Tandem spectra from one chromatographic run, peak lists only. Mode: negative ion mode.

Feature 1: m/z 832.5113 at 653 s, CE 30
(450.083, 472)|(832.509, 10000)

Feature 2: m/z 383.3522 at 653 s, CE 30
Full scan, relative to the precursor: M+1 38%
(337.350, 10000)

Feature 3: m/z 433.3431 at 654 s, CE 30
(433.346, 10000)

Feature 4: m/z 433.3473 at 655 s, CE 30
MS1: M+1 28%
(152.996, 5537)|(265.161, 6377)|(433.350, 10000)

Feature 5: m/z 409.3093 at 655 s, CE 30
(409.312, 10000)

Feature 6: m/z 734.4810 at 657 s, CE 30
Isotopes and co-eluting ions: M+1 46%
(277.217, 10000)|(734.482, 2683)

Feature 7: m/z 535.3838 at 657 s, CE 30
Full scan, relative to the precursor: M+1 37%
(193.894, 2065)|(489.383, 10000)

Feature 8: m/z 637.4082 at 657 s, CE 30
(199.134, 10000)|(255.235, 6001)

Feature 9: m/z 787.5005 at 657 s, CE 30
(204.160, 1544)|(277.220, 2554)|(787.502, 10000)

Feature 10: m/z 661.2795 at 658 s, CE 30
(152.995, 10000)|(171.007, 7188)|(185.292, 2319)|(591.987, 7720)

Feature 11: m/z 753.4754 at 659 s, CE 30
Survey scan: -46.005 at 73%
(255.236, 1986)|(279.234, 10000)|(414.860, 1266)|(685.488, 4187)

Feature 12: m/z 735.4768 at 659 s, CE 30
(277.217, 10000)|(278.221, 9834)|(735.479, 8198)

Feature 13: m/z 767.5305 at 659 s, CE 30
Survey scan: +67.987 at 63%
(138.467, 1156)|(255.234, 2081)|(579.141, 1214)|(767.534, 10000)

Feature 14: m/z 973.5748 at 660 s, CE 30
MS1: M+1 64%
(379.126, 2542)|(973.571, 10000)

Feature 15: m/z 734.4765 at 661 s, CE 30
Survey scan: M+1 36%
(277.218, 10000)|(713.380, 427)|(734.478, 3242)

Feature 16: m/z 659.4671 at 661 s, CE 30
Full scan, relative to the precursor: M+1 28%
(152.994, 1360)|(255.186, 1135)|(255.234, 10000)|(423.254, 5874)

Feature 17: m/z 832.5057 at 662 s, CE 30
(832.507, 10000)

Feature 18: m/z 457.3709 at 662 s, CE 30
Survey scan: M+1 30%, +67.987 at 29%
(313.260, 2529)|(385.314, 10000)|(457.373, 6494)

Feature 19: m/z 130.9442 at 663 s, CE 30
(100.934, 10000)

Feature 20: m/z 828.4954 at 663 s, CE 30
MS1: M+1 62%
(100.934, 9131)|(130.944, 10000)

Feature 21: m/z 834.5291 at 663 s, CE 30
(834.523, 10000)

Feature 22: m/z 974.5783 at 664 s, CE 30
(974.576, 10000)

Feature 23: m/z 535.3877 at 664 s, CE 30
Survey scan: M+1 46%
(489.379, 10000)

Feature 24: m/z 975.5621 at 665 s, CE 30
(975.570, 10000)

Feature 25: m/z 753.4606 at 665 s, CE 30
(277.217, 4336)|(279.236, 5400)|(325.203, 6411)|(685.481, 10000)

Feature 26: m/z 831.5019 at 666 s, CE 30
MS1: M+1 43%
(277.215, 743)|(831.506, 10000)

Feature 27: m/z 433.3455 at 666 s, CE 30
(433.345, 10000)

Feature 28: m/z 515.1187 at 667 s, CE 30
(173.046, 10000)

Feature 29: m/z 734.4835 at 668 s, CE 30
(277.218, 10000)|(734.477, 3928)

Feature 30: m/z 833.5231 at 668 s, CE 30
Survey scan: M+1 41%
(553.271, 600)|(833.518, 10000)

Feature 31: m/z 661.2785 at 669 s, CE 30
(152.995, 10000)|(171.005, 4790)|(255.939, 1744)|(261.827, 1721)|(279.228, 4373)|(316.111, 1721)|(433.235, 5142)|(661.281, 2651)

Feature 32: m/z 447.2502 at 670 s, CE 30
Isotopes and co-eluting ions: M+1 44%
(279.233, 10000)

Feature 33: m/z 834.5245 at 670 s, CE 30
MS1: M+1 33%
(834.524, 10000)

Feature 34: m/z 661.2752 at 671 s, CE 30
(152.996, 10000)|(171.007, 3064)

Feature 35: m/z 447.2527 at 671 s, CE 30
(279.233, 10000)

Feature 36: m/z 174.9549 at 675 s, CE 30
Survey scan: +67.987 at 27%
(102.968, 10000)|(118.966, 8071)

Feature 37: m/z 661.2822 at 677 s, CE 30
(152.996, 10000)|(171.005, 6128)|(433.234, 5884)|(661.275, 6934)

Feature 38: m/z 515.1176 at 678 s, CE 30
(179.036, 10000)

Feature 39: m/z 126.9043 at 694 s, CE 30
(126.905, 10000)

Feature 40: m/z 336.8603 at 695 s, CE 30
(102.949, 10000)

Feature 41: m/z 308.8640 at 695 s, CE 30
(174.879, 10000)

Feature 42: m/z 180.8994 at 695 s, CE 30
(164.394, 8569)|(173.423, 10000)

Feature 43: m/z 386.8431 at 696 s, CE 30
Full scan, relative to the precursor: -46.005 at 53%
(206.850, 10000)

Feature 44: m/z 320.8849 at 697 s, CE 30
(102.948, 8662)|(146.961, 10000)

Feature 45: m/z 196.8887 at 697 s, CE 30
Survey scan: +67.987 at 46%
(152.895, 10000)

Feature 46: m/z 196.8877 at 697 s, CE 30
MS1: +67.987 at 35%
(152.895, 10000)

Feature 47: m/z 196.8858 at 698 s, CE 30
(114.751, 2583)|(152.895, 10000)

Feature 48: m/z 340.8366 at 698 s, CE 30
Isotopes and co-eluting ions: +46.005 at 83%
(102.948, 10000)|(152.896, 7437)|(188.729, 4014)

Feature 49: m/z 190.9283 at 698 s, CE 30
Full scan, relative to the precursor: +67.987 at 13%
(102.949, 10000)

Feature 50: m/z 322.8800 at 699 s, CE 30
(102.948, 10000)

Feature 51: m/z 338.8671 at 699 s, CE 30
(102.948, 4211)|(130.889, 10000)|(155.414, 4402)|(174.876, 4258)|(196.499, 4211)|(199.288, 3779)|(204.289, 4353)|(268.560, 3350)

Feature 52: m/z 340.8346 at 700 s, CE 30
(211.419, 10000)

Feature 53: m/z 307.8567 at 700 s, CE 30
(129.880, 10000)

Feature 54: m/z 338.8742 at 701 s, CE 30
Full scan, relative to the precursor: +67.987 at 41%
(102.948, 10000)|(130.888, 9712)

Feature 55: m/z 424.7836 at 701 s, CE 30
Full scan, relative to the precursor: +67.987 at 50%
(268.851, 10000)

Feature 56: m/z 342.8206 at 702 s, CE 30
(152.894, 10000)

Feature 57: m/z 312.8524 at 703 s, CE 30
(104.927, 9736)|(134.368, 5229)|(136.910, 10000)

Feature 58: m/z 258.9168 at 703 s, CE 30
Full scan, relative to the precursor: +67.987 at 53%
(102.949, 10000)

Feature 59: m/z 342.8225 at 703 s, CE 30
(152.896, 10000)|(292.783, 2347)

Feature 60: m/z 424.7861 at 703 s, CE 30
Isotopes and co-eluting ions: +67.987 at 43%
(206.851, 8340)|(250.841, 10000)|(268.850, 9717)|(365.928, 3127)

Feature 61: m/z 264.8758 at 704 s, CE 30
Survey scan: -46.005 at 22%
(152.894, 10000)

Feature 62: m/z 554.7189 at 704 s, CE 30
(352.797, 10000)

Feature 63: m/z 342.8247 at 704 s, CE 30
(152.894, 10000)|(208.837, 4570)

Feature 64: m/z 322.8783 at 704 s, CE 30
(102.948, 10000)|(146.938, 7227)

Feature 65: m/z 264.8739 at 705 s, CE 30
(152.895, 10000)

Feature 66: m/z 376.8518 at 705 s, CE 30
(174.880, 10000)|(218.867, 9277)|(240.806, 5854)

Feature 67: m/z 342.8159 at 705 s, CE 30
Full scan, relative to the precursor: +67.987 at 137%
(152.894, 10000)|(208.840, 6597)

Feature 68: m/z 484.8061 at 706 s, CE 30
(146.937, 10000)|(233.934, 4055)|(238.775, 6558)|(477.528, 5557)

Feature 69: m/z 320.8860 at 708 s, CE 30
(146.960, 10000)

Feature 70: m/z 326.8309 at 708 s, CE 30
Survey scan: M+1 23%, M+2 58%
(102.948, 10000)|(136.909, 7012)

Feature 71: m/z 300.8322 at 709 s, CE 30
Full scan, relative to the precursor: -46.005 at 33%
(132.547, 10000)

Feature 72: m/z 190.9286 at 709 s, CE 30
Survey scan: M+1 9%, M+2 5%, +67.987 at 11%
(100.933, 6392)|(102.949, 10000)

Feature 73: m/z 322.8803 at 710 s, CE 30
(102.949, 10000)

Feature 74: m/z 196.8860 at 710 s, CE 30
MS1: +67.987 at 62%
(152.896, 10000)

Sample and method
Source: Ipomoea batatas
Instrument: Shimadzu LCMS-9030
Method: reversed-phase C18, negative mode, Shimadzu LCMS-9030 qTOF
Material: leaves
Extract: 80% methanol
Strain: Bellevue
Sample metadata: number: 3; sample source: leaves Biological Replication
Study: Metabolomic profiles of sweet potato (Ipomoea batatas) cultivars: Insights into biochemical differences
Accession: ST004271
